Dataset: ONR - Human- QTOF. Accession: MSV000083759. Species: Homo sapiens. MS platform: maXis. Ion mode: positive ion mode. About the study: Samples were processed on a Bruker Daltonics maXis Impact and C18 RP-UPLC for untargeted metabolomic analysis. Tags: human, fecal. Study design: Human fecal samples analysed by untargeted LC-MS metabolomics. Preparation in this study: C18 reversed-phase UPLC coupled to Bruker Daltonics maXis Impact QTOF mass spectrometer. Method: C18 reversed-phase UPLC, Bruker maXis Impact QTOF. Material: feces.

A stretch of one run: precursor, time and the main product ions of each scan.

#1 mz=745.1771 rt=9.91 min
1. 148.0026 | 2
2. 184.0728 | 59
3. 185.0746 | 2
4. 208.0632 | 2
5. 309.2803 | 3
6. 339.2658 | 4
7. 464.2825 | 12
8. 465.2905 | 2
9. 486.2642 | 5
10. 504.2681 | 3
11. 574.5125 | 4
12. 601.5187 | 2
13. 603.5322 | 3
14. 605.5561 | 6
15. 743.1379 | 2
16. 743.4788 | 4
17. 743.5526 | 2
18. 745.1749 | 100

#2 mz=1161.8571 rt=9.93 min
1. 283.2614 | 2
2. 284.2675 | 1
3. 311.2939 | 2
4. 312.2978 | 1
5. 810.6074 | 1
6. 1158.2191 | 1
7. 1161.8578 | 100

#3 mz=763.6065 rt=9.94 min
1. 148.0049 | 5
2. 184.0734 | 74
3. 185.0767 | 6
4. 309.2580 | 6
5. 337.2541 | 5
6. 339.2901 | 6
7. 340.2928 | 8
8. 341.2968 | 5
9. 355.2644 | 8
10. 356.2666 | 3
11. 464.2870 | 3
12. 480.2766 | 7
13. 481.2799 | 4
14. 486.2649 | 9
15. 575.5016 | 4
16. 760.5291 | 3
17. 760.6129 | 4
18. 763.6060 | 100

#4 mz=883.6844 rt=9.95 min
1. 177.1118 | 1
2. 283.0198 | 10
3. 283.2630 | 1
4. 305.9812 | 2
5. 524.2384 | 2
6. 547.2247 | 4
7. 548.2407 | 2
8. 605.5573 | 1
9. 607.2546 | 7
10. 608.2570 | 3
11. 845.5043 | 1
12. 862.4984 | 1
13. 880.4004 | 1
14. 880.6069 | 1
15. 881.4164 | 2
16. 881.5814 | 1
17. 883.6816 | 100

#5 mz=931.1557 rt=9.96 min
1. 283.2631 | 3
2. 927.7111 | 77
3. 928.7130 | 47
4. 931.1561 | 100

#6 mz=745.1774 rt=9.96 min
1. 148.0046 | 4
2. 184.0730 | 41
3. 185.0785 | 3
4. 208.0612 | 2
5. 309.2786 | 4
6. 339.2711 | 4
7. 464.2805 | 7
8. 465.2856 | 4
9. 486.2641 | 3
10. 504.2753 | 2
11. 574.5228 | 3
12. 601.5244 | 2
13. 605.5848 | 3
14. 691.4714 | 2
15. 742.9917 | 2
16. 743.5023 | 5
17. 743.5991 | 2
18. 745.1760 | 100

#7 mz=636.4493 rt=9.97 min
1. 123.0425 | 2
2. 133.1023 | 3
3. 217.1020 | 3
4. 283.2644 | 12
5. 311.2949 | 7
6. 538.5157 | 2
7. 608.7525 | 2
8. 609.0918 | 3
9. 633.1506 | 3
10. 633.4360 | 7
11. 634.1475 | 3
12. 634.3777 | 3
13. 634.4439 | 29
14. 636.4476 | 100

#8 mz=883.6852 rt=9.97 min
1. 111.1163 | 1
2. 283.0178 | 7
3. 298.2783 | 1
4. 547.2349 | 4
5. 548.2347 | 1
6. 577.5186 | 1
7. 605.5513 | 1
8. 607.2526 | 6
9. 608.2585 | 2
10. 764.4848 | 1
11. 862.5049 | 2
12. 880.5034 | 1
13. 880.5807 | 1
14. 881.5996 | 2
15. 881.9180 | 1
16. 883.6831 | 100

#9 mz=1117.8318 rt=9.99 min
1. 283.2625 | 1
2. 284.2651 | 1
3. 311.2950 | 1
4. 810.6149 | 1
5. 1113.8656 | 1
6. 1117.8323 | 100

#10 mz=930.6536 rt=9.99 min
1. 927.7100 | 85
2. 928.7138 | 56
3. 930.6530 | 100

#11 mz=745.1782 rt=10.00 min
1. 117.0915 | 2
2. 148.0039 | 3
3. 184.0737 | 37
4. 185.0762 | 2
5. 208.0001 | 2
6. 208.0640 | 3
7. 283.2637 | 2
8. 309.2811 | 2
9. 339.2750 | 2
10. 464.2815 | 7
11. 486.2737 | 2
12. 487.2697 | 2
13. 574.5197 | 2
14. 605.5780 | 3
15. 741.5986 | 2
16. 743.4832 | 3
17. 743.5826 | 2
18. 745.1752 | 100

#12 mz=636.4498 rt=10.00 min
1. 71.0853 | 3
2. 283.2632 | 16
3. 309.2769 | 3
4. 311.2936 | 12
5. 358.3157 | 4
6. 633.1501 | 5
7. 633.3969 | 4
8. 633.4541 | 7
9. 633.5073 | 4
10. 633.5908 | 4
11. 634.4468 | 50
12. 636.4500 | 100

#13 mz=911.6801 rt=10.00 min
1. 115.0750 | 2
2. 115.1123 | 3
3. 117.0908 | 4
4. 173.1523 | 4
5. 175.1314 | 2
6. 233.1760 | 3
7. 283.0172 | 3
8. 286.9872 | 3
9. 305.9794 | 13
10. 306.9807 | 2
11. 601.3940 | 3
12. 629.4285 | 5
13. 790.5093 | 2
14. 908.6243 | 2
15. 909.5422 | 2
16. 909.6219 | 3
17. 909.7141 | 2
18. 911.6795 | 100

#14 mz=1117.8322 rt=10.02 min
1. 283.2649 | 2
2. 284.2682 | 1
3. 311.2936 | 2
4. 312.2980 | 1
5. 1114.8942 | 1
6. 1115.8905 | 1
7. 1117.8312 | 100

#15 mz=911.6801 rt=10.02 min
1. 117.0910 | 4
2. 123.0415 | 2
3. 149.0596 | 2
4. 173.1539 | 3
5. 175.1367 | 3
6. 184.0711 | 2
7. 233.1745 | 2
8. 283.0204 | 7
9. 305.9807 | 9
10. 311.2938 | 3
11. 601.3978 | 2
12. 629.4271 | 4
13. 630.4380 | 2
14. 790.4994 | 2
15. 908.6446 | 3
16. 909.5507 | 4
17. 909.6501 | 2
18. 911.6772 | 100

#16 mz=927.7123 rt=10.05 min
1. 115.1120 | 1
2. 117.0895 | 1
3. 173.1519 | 3
4. 184.0749 | 1
5. 185.1325 | 1
6. 214.1529 | 1
7. 231.1949 | 1
8. 255.1131 | 1
9. 283.2641 | 1
10. 297.2762 | 1
11. 311.2906 | 1
12. 789.4857 | 1
13. 924.6354 | 1
14. 924.7672 | 1
15. 925.1666 | 1
16. 925.6179 | 1
17. 927.7117 | 100

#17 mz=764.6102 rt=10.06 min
1. 148.0018 | 5
2. 184.0735 | 72
3. 185.0769 | 9
4. 245.1536 | 3
5. 309.2583 | 9
6. 310.2601 | 4
7. 337.2499 | 8
8. 340.2930 | 4
9. 355.2639 | 14
10. 462.2666 | 6
11. 480.2752 | 11
12. 486.2686 | 3
13. 487.2732 | 5
14. 576.5015 | 3
15. 744.8434 | 6
16. 761.6089 | 4
17. 762.4991 | 3
18. 764.6072 | 100

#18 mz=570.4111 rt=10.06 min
1. 115.1110 | 6
2. 123.0420 | 6
3. 123.1156 | 6
4. 193.0836 | 5
5. 209.0803 | 6
6. 242.2474 | 5
7. 282.2837 | 8
8. 283.2636 | 33
9. 310.3130 | 7
10. 311.2948 | 39
11. 312.3113 | 8
12. 567.6201 | 12
13. 570.4100 | 100

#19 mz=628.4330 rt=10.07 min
1. 123.0451 | 1
2. 193.0824 | 1
3. 223.0991 | 1
4. 282.2764 | 1
5. 283.2654 | 1
6. 285.0056 | 1
7. 295.1468 | 1
8. 311.2972 | 1
9. 437.2939 | 1
10. 625.0397 | 5
11. 625.3848 | 1
12. 625.5737 | 2
13. 626.4487 | 1
14. 626.5681 | 1
15. 626.8417 | 1
16. 626.9254 | 1
17. 628.4337 | 100

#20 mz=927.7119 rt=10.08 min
1. 115.1150 | 1
2. 123.0439 | 1
3. 173.1525 | 2
4. 185.1348 | 1
5. 214.1550 | 1
6. 231.1976 | 2
7. 283.2616 | 1
8. 526.2611 | 1
9. 592.4175 | 1
10. 592.9284 | 1
11. 795.6196 | 1
12. 802.5596 | 1
13. 806.4845 | 1
14. 924.5706 | 1
15. 925.0459 | 1
16. 925.6512 | 2
17. 925.7247 | 1
18. 927.7102 | 100

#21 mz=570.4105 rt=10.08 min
1. 89.0601 | 6
2. 115.1123 | 7
3. 166.1045 | 7
4. 217.1046 | 7
5. 223.0941 | 7
6. 283.2628 | 18
7. 284.2688 | 8
8. 284.2965 | 6
9. 311.2939 | 24
10. 312.2991 | 10
11. 570.4073 | 100

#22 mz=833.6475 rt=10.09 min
1. 124.9989 | 2
2. 145.1004 | 2
3. 146.9827 | 2
4. 148.0023 | 2
5. 184.0737 | 32
6. 185.0755 | 2
7. 186.0776 | 1
8. 283.0156 | 1
9. 297.2779 | 1
10. 387.2888 | 1
11. 653.5443 | 2
12. 748.5035 | 1
13. 777.5497 | 2
14. 830.5738 | 1
15. 831.5538 | 3
16. 831.6837 | 2
17. 831.8874 | 2
18. 833.6481 | 100

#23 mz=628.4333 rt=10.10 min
1. 115.0890 | 1
2. 123.0410 | 1
3. 173.1538 | 1
4. 223.0696 | 1
5. 223.1019 | 1
6. 283.2641 | 2
7. 311.2180 | 1
8. 311.2934 | 1
9. 324.2955 | 1
10. 543.0159 | 1
11. 592.4285 | 1
12. 625.0346 | 4
13. 625.3115 | 1
14. 625.4044 | 1
15. 625.5757 | 2
16. 626.5507 | 1
17. 626.6188 | 1
18. 628.4330 | 100

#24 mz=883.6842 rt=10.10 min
1. 209.0799 | 1
2. 217.1059 | 1
3. 283.0196 | 4
4. 284.2680 | 1
5. 547.2369 | 3
6. 548.2383 | 1
7. 605.5452 | 1
8. 606.2448 | 1
9. 607.2576 | 2
10. 608.2615 | 1
11. 671.4642 | 1
12. 857.5817 | 1
13. 879.6705 | 1
14. 880.4072 | 1
15. 880.5982 | 1
16. 881.2593 | 1
17. 881.5894 | 1
18. 883.6843 | 100

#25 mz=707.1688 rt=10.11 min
1. 184.0729 | 100
2. 185.0745 | 7
3. 195.0032 | 4
4. 225.2236 | 3
5. 265.2504 | 3
6. 299.2578 | 3
7. 563.5029 | 36
8. 564.5050 | 16
9. 565.5220 | 3
10. 606.5530 | 3
11. 607.5527 | 2
12. 694.5759 | 7
13. 703.4889 | 5
14. 704.5038 | 3
15. 704.6293 | 3
16. 705.4985 | 3
17. 705.5590 | 6
18. 707.1680 | 70

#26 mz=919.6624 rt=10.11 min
1. 81.0327 | 8
2. 115.1118 | 47
3. 117.0937 | 14
4. 173.1530 | 100
5. 174.1570 | 17
6. 175.1371 | 11
7. 185.1333 | 16
8. 231.1983 | 13
9. 233.1750 | 11
10. 269.2459 | 18
11. 283.2676 | 11
12. 297.2785 | 24
13. 311.2907 | 10
14. 371.2385 | 19
15. 429.2858 | 22
16. 485.3499 | 9
17. 917.6848 | 9
18. 919.6601 | 11

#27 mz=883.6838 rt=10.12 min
1. 283.0200 | 5
2. 283.2685 | 1
3. 547.2343 | 3
4. 548.2360 | 1
5. 605.5493 | 1
6. 606.2535 | 1
7. 607.2531 | 3
8. 608.2563 | 1
9. 764.4821 | 1
10. 880.6613 | 1
11. 881.4077 | 1
12. 881.5463 | 1
13. 881.6177 | 1
14. 883.6848 | 100

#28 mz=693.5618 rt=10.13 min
1. 83.0856 | 1
2. 95.0863 | 1
3. 137.1320 | 2
4. 268.2651 | 1
5. 299.2581 | 2
6. 309.2769 | 2
7. 311.2960 | 2
8. 327.2891 | 1
9. 520.5058 | 1
10. 524.5023 | 1
11. 550.5519 | 4
12. 551.5048 | 29
13. 552.5086 | 9
14. 553.5067 | 3
15. 691.4724 | 43
16. 691.8051 | 49
17. 693.5646 | 100

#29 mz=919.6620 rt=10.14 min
1. 115.1120 | 32
2. 117.0918 | 16
3. 173.1519 | 100
4. 174.1578 | 14
5. 175.1310 | 8
6. 185.1344 | 25
7. 214.1566 | 18
8. 231.1949 | 24
9. 233.1751 | 10
10. 269.2513 | 15
11. 283.2613 | 29
12. 289.2366 | 10
13. 297.2805 | 13
14. 313.2015 | 7
15. 369.2659 | 7
16. 371.2397 | 19
17. 917.6901 | 11
18. 919.6747 | 8

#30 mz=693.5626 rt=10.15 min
1. 71.0860 | 1
2. 95.0849 | 1
3. 109.1019 | 1
4. 123.1171 | 1
5. 184.0737 | 1
6. 299.2604 | 1
7. 309.2840 | 1
8. 311.2947 | 1
9. 550.5572 | 5
10. 551.5038 | 23
11. 552.5085 | 9
12. 553.5115 | 2
13. 690.4229 | 1
14. 691.3800 | 1
15. 691.4711 | 37
16. 691.6581 | 1
17. 691.8067 | 43
18. 693.5640 | 100

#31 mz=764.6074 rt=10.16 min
1. 148.0055 | 4
2. 184.0731 | 57
3. 185.0751 | 3
4. 309.2669 | 9
5. 310.2622 | 4
6. 337.2500 | 6
7. 355.2631 | 17
8. 356.2722 | 3
9. 462.2686 | 3
10. 480.2779 | 16
11. 481.2812 | 4
12. 486.2585 | 6
13. 488.2740 | 3
14. 761.5328 | 3
15. 761.5980 | 5
16. 762.5035 | 4
17. 762.6115 | 3
18. 764.6104 | 100

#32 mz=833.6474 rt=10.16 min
1. 86.0966 | 2
2. 184.0739 | 31
3. 185.0754 | 3
4. 283.0262 | 2
5. 283.2597 | 3
6. 361.2771 | 2
7. 504.2874 | 2
8. 508.3032 | 1
9. 518.3202 | 2
10. 631.5635 | 1
11. 653.5617 | 2
12. 653.6051 | 2
13. 777.5255 | 3
14. 830.5174 | 2
15. 830.6292 | 2
16. 831.5547 | 5
17. 831.9050 | 2
18. 833.6468 | 100

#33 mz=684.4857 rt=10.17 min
1. 131.1071 | 15
2. 164.0085 | 16
3. 262.2533 | 19
4. 280.2630 | 28
5. 298.2781 | 12
6. 299.2626 | 18
7. 508.5041 | 14
8. 509.5118 | 37
9. 641.4553 | 16
10. 664.6197 | 45
11. 665.6228 | 15
12. 668.5569 | 15
13. 680.7942 | 38
14. 681.1299 | 89
15. 681.4640 | 100
16. 681.7974 | 42
17. 682.1281 | 12
18. 684.4866 | 15

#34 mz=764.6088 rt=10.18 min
1. 148.0038 | 4
2. 184.0737 | 41
3. 185.0758 | 6
4. 309.2596 | 8
5. 337.2538 | 6
6. 355.2646 | 13
7. 457.2271 | 4
8. 462.2710 | 3
9. 480.2783 | 10
10. 481.2870 | 4
11. 486.2622 | 4
12. 487.2668 | 4
13. 704.6116 | 3
14. 744.8448 | 3
15. 745.1833 | 4
16. 761.5122 | 5
17. 762.6089 | 3
18. 764.6105 | 100

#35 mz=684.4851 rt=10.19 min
1. 131.1061 | 14
2. 164.0087 | 13
3. 262.2547 | 17
4. 280.2635 | 24
5. 285.2422 | 9
6. 299.2593 | 14
7. 508.5074 | 12
8. 509.5137 | 20
9. 641.4525 | 19
10. 664.6259 | 34
11. 665.6295 | 13
12. 668.5633 | 20
13. 680.7998 | 35
14. 681.1321 | 100
15. 681.4644 | 87
16. 681.5639 | 10
17. 681.7997 | 39
18. 682.1253 | 15

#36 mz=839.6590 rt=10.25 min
1. 146.9818 | 3
2. 184.0729 | 25
3. 207.9965 | 20
4. 508.3065 | 4
5. 633.5837 | 5
6. 653.5546 | 4
7. 659.5955 | 3
8. 704.6296 | 3
9. 782.5034 | 4
10. 835.6623 | 6
11. 836.5320 | 5
12. 836.6149 | 5
13. 836.6561 | 6
14. 836.8943 | 4
15. 837.5634 | 7
16. 837.6804 | 5
17. 837.9045 | 5
18. 839.6594 | 100

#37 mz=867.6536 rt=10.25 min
1. 184.0740 | 2
2. 197.0784 | 2
3. 223.0962 | 2
4. 283.2611 | 2
5. 534.3193 | 3
6. 557.3671 | 2
7. 605.5570 | 6
8. 627.5227 | 3
9. 806.4886 | 2
10. 808.5015 | 3
11. 809.5059 | 2
12. 810.5994 | 2
13. 811.6053 | 2
14. 865.4792 | 2
15. 865.5670 | 4
16. 866.0847 | 2
17. 867.6517 | 100

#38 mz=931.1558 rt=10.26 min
1. 115.1098 | 1
2. 173.1547 | 1
3. 185.1328 | 1
4. 927.5994 | 1
5. 927.7103 | 32
6. 928.7142 | 19
7. 931.1558 | 100

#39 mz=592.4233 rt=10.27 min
1. 109.0991 | 2
2. 124.0064 | 2
3. 217.1086 | 2
4. 283.2650 | 3
5. 310.3120 | 3
6. 311.2920 | 4
7. 334.2401 | 4
8. 348.2567 | 4
9. 352.2551 | 2
10. 366.2691 | 5
11. 589.4342 | 7
12. 589.4811 | 2
13. 589.5336 | 2
14. 590.4010 | 1
15. 590.4327 | 3
16. 592.4214 | 100

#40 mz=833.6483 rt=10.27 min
1. 117.0910 | 3
2. 184.0732 | 34
3. 235.1310 | 2
4. 266.2803 | 3
5. 283.2634 | 2
6. 286.0658 | 2
7. 311.2903 | 4
8. 361.2768 | 5
9. 486.2642 | 2
10. 663.5347 | 4
11. 777.5483 | 2
12. 830.9955 | 2
13. 831.0681 | 2
14. 831.4939 | 3
15. 831.5824 | 7
16. 831.6876 | 4
17. 831.8895 | 3
18. 833.6467 | 100

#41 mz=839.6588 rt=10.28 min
1. 184.0737 | 28
2. 207.9987 | 13
3. 252.2733 | 3
4. 508.3019 | 11
5. 509.3035 | 4
6. 633.5800 | 5
7. 653.5521 | 3
8. 659.6020 | 4
9. 835.5840 | 3
10. 835.6522 | 6
11. 836.5809 | 6
12. 836.6516 | 5
13. 836.9087 | 6
14. 837.2310 | 3
15. 837.5836 | 11
16. 837.6451 | 6
17. 837.8997 | 5
18. 839.6608 | 100

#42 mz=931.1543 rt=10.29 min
1. 115.1101 | 1
2. 173.1548 | 2
3. 185.1341 | 1
4. 214.1542 | 1
5. 231.1949 | 1
6. 927.7107 | 26
7. 928.5842 | 1
8. 928.7135 | 19
9. 929.5682 | 1
10. 929.6369 | 1
11. 931.1547 | 100

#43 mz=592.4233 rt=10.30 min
1. 95.0863 | 2
2. 195.0970 | 2
3. 209.0777 | 2
4. 282.2760 | 2
5. 283.2619 | 2
6. 310.3074 | 2
7. 311.2987 | 2
8. 329.1543 | 2
9. 334.2442 | 2
10. 348.2549 | 9
11. 366.2728 | 2
12. 589.3864 | 4
13. 589.4344 | 4
14. 589.5587 | 5
15. 590.4305 | 3
16. 592.4206 | 100

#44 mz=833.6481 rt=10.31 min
1. 146.9816 | 3
2. 184.0736 | 43
3. 185.0759 | 3
4. 266.2829 | 2
5. 387.2892 | 2
6. 486.2642 | 3
7. 508.3028 | 2
8. 653.5524 | 5
9. 663.5372 | 4
10. 777.5504 | 2
11. 830.2300 | 3
12. 830.5335 | 3
13. 830.5986 | 3
14. 831.0732 | 3
15. 831.2186 | 2
16. 831.5241 | 5
17. 831.5818 | 8
18. 833.6467 | 100

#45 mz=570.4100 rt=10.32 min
1. 123.0415 | 5
2. 242.2498 | 8
3. 282.2811 | 5
4. 283.2619 | 11
5. 311.2917 | 15
6. 321.1236 | 4
7. 349.1632 | 5
8. 567.3856 | 6
9. 567.6227 | 7
10. 570.4095 | 100

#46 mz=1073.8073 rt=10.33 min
1. 283.2703 | 2
2. 311.2901 | 2
3. 1073.8047 | 100

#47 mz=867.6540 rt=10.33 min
1. 181.0821 | 3
2. 283.2656 | 3
3. 292.3041 | 2
4. 293.3014 | 2
5. 534.3214 | 3
6. 557.3676 | 2
7. 585.3884 | 2
8. 605.5463 | 5
9. 606.5562 | 2
10. 802.5616 | 3
11. 806.4938 | 4
12. 808.5215 | 3
13. 810.5992 | 2
14. 864.5975 | 3
15. 865.0790 | 2
16. 865.5823 | 3
17. 865.9295 | 3
18. 867.6531 | 100

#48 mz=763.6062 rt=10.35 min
1. 148.0047 | 6
2. 184.0733 | 31
3. 185.0793 | 2
4. 309.2617 | 3
5. 337.2600 | 2
6. 339.2871 | 5
7. 340.2938 | 4
8. 355.2635 | 3
9. 464.2839 | 2
10. 480.2762 | 4
11. 486.2665 | 12
12. 487.2686 | 5
13. 504.2734 | 3
14. 505.2798 | 2
15. 760.5032 | 2
16. 760.6093 | 2
17. 761.5257 | 2
18. 763.6060 | 100

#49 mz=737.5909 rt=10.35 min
1. 117.0918 | 2
2. 175.1347 | 3
3. 184.0731 | 6
4. 283.2622 | 2
5. 306.2827 | 7
6. 309.2767 | 2
7. 311.2972 | 2
8. 313.2017 | 2
9. 337.2711 | 2
10. 355.2591 | 2
11. 464.2786 | 6
12. 577.5178 | 2
13. 734.5670 | 2
14. 734.8203 | 2
15. 735.4733 | 3
16. 735.5529 | 4
17. 735.5972 | 2
18. 737.5894 | 100

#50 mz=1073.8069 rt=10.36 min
1. 283.2625 | 2
2. 284.2636 | 2
3. 312.2950 | 2
4. 1073.8025 | 100

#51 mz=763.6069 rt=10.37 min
1. 148.0036 | 9
2. 184.0740 | 27
3. 309.2606 | 3
4. 337.2574 | 2
5. 339.2888 | 4
6. 340.2918 | 5
7. 341.2968 | 2
8. 355.2615 | 7
9. 464.2827 | 2
10. 480.2769 | 4
11. 486.2645 | 14
12. 487.2698 | 7
13. 488.2780 | 2
14. 504.2768 | 3
15. 745.1789 | 2
16. 760.5267 | 3
17. 761.6126 | 2
18. 763.6050 | 100

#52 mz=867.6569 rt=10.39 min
1. 181.0839 | 3
2. 227.2068 | 2
3. 256.2369 | 2
4. 286.0717 | 3
5. 292.2956 | 3
6. 310.3111 | 2
7. 534.3162 | 8
8. 535.3223 | 2
9. 557.3677 | 4
10. 585.3974 | 3
11. 605.5513 | 3
12. 606.5741 | 2
13. 808.5081 | 3
14. 864.0849 | 3
15. 864.5834 | 4
16. 865.3435 | 2
17. 865.5944 | 3
18. 867.6515 | 100

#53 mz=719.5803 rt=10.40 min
1. 117.0904 | 1
2. 184.0739 | 2
3. 195.0026 | 1
4. 284.2651 | 2
5. 308.2949 | 2
6. 313.2754 | 2
7. 419.2179 | 3
8. 464.2930 | 2
9. 537.4913 | 1
10. 575.4951 | 1
11. 577.5159 | 20
12. 578.5253 | 8
13. 579.5322 | 1
14. 691.8106 | 2
15. 716.5063 | 2
16. 717.4639 | 3
17. 717.9774 | 3
18. 719.5801 | 100

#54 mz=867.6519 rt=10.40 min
1. 184.0740 | 5
2. 207.9996 | 4
3. 286.0704 | 4
4. 292.3113 | 2
5. 310.3067 | 3
6. 311.2931 | 3
7. 534.3166 | 6
8. 557.3647 | 4
9. 585.3925 | 4
10. 605.5486 | 4
11. 808.5069 | 4
12. 811.6044 | 3
13. 864.3080 | 2
14. 864.5798 | 4
15. 865.6863 | 2
16. 867.6537 | 100

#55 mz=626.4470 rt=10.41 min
1. 476.9931 | 2
2. 477.9910 | 3
3. 478.9906 | 4
4. 540.0045 | 2
5. 541.0065 | 10
6. 542.0098 | 3
7. 559.0153 | 4
8. 622.0306 | 4
9. 623.0317 | 100
10. 624.0331 | 27

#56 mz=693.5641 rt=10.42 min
1. 123.1172 | 1
2. 299.2598 | 1
3. 309.2786 | 1
4. 311.2905 | 1
5. 522.5220 | 1
6. 551.5034 | 7
7. 552.5068 | 3
8. 691.4705 | 18
9. 691.5575 | 1
10. 691.8069 | 19
11. 693.5647 | 100

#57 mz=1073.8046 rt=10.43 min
1. 284.2668 | 1
2. 311.2895 | 1
3. 312.2946 | 1
4. 1073.8041 | 100

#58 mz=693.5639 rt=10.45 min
1. 109.1039 | 1
2. 299.2584 | 1
3. 309.2802 | 1
4. 311.2913 | 1
5. 463.3607 | 1
6. 520.5128 | 1
7. 522.5227 | 1
8. 551.5012 | 6
9. 552.5074 | 3
10. 553.5121 | 1
11. 691.1368 | 1
12. 691.4712 | 19
13. 691.5629 | 1
14. 691.8067 | 18
15. 693.5642 | 100

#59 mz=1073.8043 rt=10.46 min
1. 283.2604 | 1
2. 311.2957 | 1
3. 312.2944 | 2
4. 1069.8506 | 1
5. 1073.8031 | 100

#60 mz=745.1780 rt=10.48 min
1. 117.0906 | 14
2. 164.0051 | 4
3. 175.1311 | 3
4. 184.0739 | 39
5. 195.0002 | 4
6. 308.2910 | 4
7. 309.2721 | 4
8. 339.2704 | 4
9. 464.2798 | 14
10. 574.5174 | 4
11. 691.4648 | 3
12. 691.8102 | 4
13. 741.5037 | 4
14. 741.6044 | 3
15. 742.5140 | 5
16. 743.5107 | 9
17. 743.5759 | 5
18. 745.1736 | 100

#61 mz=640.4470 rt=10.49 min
1. 173.1501 | 4
2. 181.0803 | 3
3. 197.0763 | 4
4. 283.2633 | 7
5. 311.2924 | 5
6. 358.3104 | 4
7. 637.4522 | 4
8. 637.5662 | 5
9. 637.6761 | 3
10. 638.5933 | 6
11. 640.4433 | 100

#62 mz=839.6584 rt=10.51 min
1. 120.9657 | 1
2. 146.9804 | 1
3. 184.0737 | 5
4. 207.9987 | 4
5. 311.2937 | 2
6. 508.3004 | 2
7. 653.5438 | 1
8. 655.5686 | 1
9. 659.5843 | 1
10. 778.5583 | 1
11. 782.5005 | 1
12. 835.5660 | 1
13. 836.5657 | 2
14. 836.8883 | 1
15. 837.2316 | 2
16. 837.5897 | 2
17. 837.8925 | 1
18. 839.6590 | 100

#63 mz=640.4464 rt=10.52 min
1. 123.0405 | 7
2. 173.1528 | 6
3. 282.2806 | 6
4. 283.2657 | 16
5. 311.2945 | 19
6. 358.3128 | 8
7. 637.4583 | 9
8. 637.5714 | 11
9. 638.4034 | 6
10. 638.6003 | 9
11. 640.4456 | 100

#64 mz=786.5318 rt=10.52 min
1. 148.0043 | 11
2. 184.0733 | 100
3. 185.0770 | 6
4. 337.2720 | 2
5. 339.2867 | 8
6. 340.2920 | 2
7. 486.2641 | 13
8. 487.2678 | 5
9. 502.2577 | 10
10. 503.2632 | 3
11. 504.2722 | 3
12. 605.5508 | 3
13. 764.1849 | 3
14. 764.5256 | 4
15. 764.8524 | 2
16. 783.5055 | 6
17. 784.4981 | 2
18. 786.5381 | 3

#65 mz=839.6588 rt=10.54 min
1. 146.9812 | 1
2. 184.0738 | 3
3. 207.9969 | 2
4. 266.2817 | 1
5. 267.1255 | 1
6. 311.2935 | 1
7. 508.3113 | 1
8. 522.1893 | 1
9. 633.5879 | 1
10. 684.1375 | 1
11. 777.5468 | 1
12. 783.4954 | 1
13. 836.5626 | 1
14. 836.6737 | 1
15. 836.8918 | 1
16. 837.2681 | 1
17. 837.5662 | 1
18. 839.6578 | 100

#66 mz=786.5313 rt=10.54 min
1. 148.0038 | 9
2. 184.0734 | 100
3. 185.0756 | 5
4. 337.2709 | 2
5. 339.2878 | 6
6. 486.2656 | 18
7. 487.2661 | 5
8. 502.2590 | 9
9. 503.2616 | 3
10. 504.2741 | 3
11. 605.5510 | 2
12. 764.1871 | 3
13. 764.5170 | 2
14. 783.1769 | 3
15. 783.5112 | 6
16. 784.5267 | 3
17. 786.5385 | 2

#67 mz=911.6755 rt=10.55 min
1. 115.1121 | 5
2. 117.0913 | 22
3. 173.1545 | 12
4. 175.1319 | 13
5. 231.1976 | 8
6. 305.9782 | 6
7. 601.3944 | 9
8. 629.4215 | 6
9. 908.5963 | 7
10. 909.6985 | 11
11. 911.6786 | 100

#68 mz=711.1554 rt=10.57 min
1. 142.9397 | 3
2. 164.0076 | 4
3. 165.0914 | 4
4. 184.0752 | 12
5. 311.2921 | 4
6. 694.5768 | 26
7. 695.5825 | 12
8. 696.5860 | 6
9. 707.4498 | 8
10. 707.7187 | 5
11. 708.4673 | 7
12. 708.5353 | 4
13. 708.6517 | 3
14. 709.4347 | 3
15. 709.4929 | 6
16. 711.1538 | 100

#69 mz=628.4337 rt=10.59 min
1. 117.0942 | 1
2. 123.0410 | 1
3. 133.1006 | 1
4. 147.1169 | 1
5. 163.1518 | 1
6. 167.0701 | 1
7. 173.1551 | 1
8. 175.1337 | 1
9. 181.0864 | 1
10. 215.1862 | 1
11. 339.2675 | 2
12. 609.5644 | 1
13. 610.5632 | 1
14. 625.0360 | 2
15. 625.3925 | 1
16. 625.5623 | 1
17. 626.0538 | 1
18. 628.4327 | 100

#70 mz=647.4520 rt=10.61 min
1. 133.1003 | 5
2. 147.1180 | 3
3. 291.1194 | 4
4. 347.1754 | 9
5. 348.2012 | 3
6. 403.2475 | 3
7. 441.2938 | 8
8. 442.2963 | 5
9. 479.2341 | 4
10. 591.3796 | 3
11. 609.5595 | 6
12. 628.4351 | 4
13. 634.6184 | 3
14. 644.5170 | 3
15. 645.4283 | 3
16. 645.4765 | 5
17. 645.6506 | 4
18. 647.4492 | 100

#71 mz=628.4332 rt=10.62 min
1. 115.1121 | 1
2. 151.0723 | 1
3. 445.2874 | 1
4. 609.5646 | 1
5. 610.5754 | 1
6. 625.0330 | 4
7. 625.3754 | 1
8. 625.4693 | 2
9. 625.5747 | 1
10. 626.4012 | 1
11. 626.4614 | 1
12. 628.4317 | 100

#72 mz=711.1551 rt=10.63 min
1. 131.1053 | 3
2. 165.0910 | 5
3. 184.0738 | 4
4. 197.0788 | 2
5. 267.1185 | 2
6. 283.2739 | 3
7. 311.2961 | 7
8. 538.5229 | 5
9. 694.5776 | 12
10. 695.5803 | 3
11. 707.4492 | 4
12. 707.9656 | 4
13. 708.1853 | 3
14. 708.4605 | 4
15. 709.3871 | 3
16. 709.4488 | 3
17. 709.5071 | 5
18. 711.1526 | 100

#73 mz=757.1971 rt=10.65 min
1. 117.0905 | 15
2. 135.1157 | 7
3. 148.0041 | 36
4. 175.1335 | 11
5. 184.0734 | 30
6. 186.1230 | 10
7. 215.1451 | 7
8. 322.3459 | 6
9. 335.3369 | 7
10. 339.2890 | 100
11. 340.2944 | 19
12. 367.3208 | 13
13. 420.3228 | 20
14. 486.2630 | 33
15. 487.2639 | 7
16. 504.2733 | 18
17. 754.7486 | 7
18. 755.0076 | 8

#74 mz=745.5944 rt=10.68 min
1. 117.0932 | 6
2. 146.1100 | 1
3. 175.1320 | 6
4. 184.0733 | 6
5. 195.0038 | 2
6. 233.1748 | 3
7. 251.1860 | 1
8. 311.2925 | 3
9. 464.2801 | 3
10. 603.5348 | 2
11. 709.3828 | 13
12. 710.3930 | 3
13. 742.5193 | 1
14. 743.4911 | 3
15. 743.5666 | 2
16. 743.7397 | 3
17. 743.9949 | 4
18. 745.5958 | 100
